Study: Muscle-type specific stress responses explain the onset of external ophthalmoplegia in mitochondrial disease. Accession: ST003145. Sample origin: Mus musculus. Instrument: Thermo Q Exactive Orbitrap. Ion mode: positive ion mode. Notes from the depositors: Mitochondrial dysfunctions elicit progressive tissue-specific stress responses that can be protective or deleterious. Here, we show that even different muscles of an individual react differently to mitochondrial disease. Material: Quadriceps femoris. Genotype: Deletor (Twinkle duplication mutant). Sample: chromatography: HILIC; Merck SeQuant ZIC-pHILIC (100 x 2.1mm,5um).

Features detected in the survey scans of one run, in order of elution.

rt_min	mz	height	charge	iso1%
9.31	578.699	4.9e5	-	-
9.31	238.876	4.5e5	-	-
9.31	280.828	4.0e5	-	-
9.31	514.700	3.7e5	-	-
9.31	480.741	2.9e5	-	-
9.31	216.868	1.6e5	-	-
9.33	190.108	6.1e5	-	-
9.33	236.838	4.4e5	-	-
9.33	380.784	3.3e5	-	-
9.33	654.866	3.0e5	-	-
9.35	126.102	6.6e5	-	-
9.37	141.582	1.5e6	-	-
9.37	241.026	1.2e6	-	-
9.37	351.159	1.1e6	-	-
9.37	244.137	7.5e5	-	-
9.37	201.016	4.9e5	-	-
9.37	135.055	4.3e5	-	-
9.39	95.060	1.9e6	-	-
9.39	616.910	1.6e6	-	-
9.39	194.092	1.5e6	-	-
9.39	124.087	1.4e6	-	-
9.39	121.567	1.4e6	-	-
9.39	176.128	1.1e6	-	-
9.39	716.866	6.2e5	-	-
9.41	258.110	2.0e6	-	-
9.41	492.909	6.8e5	-	-
9.41	556.908	4.9e5	-	-
9.41	150.103	3.8e5	-	-
9.41	240.734	3.5e5	-	-
9.43	153.066	1.9e6	-	-
9.43	109.076	1.5e6	-	-
9.43	695.075	1.5e6	-	-
9.43	606.015	7.9e5	-	-
9.43	180.113	7.4e5	-	-
9.43	795.030	6.9e5	-	-
9.43	618.908	5.8e5	-	-
9.43	240.830	5.4e5	-	-
9.43	150.066	4.5e5	-	-
9.43	117.066	3.9e5	-	-
9.45	60.282	1.9e6	-	-
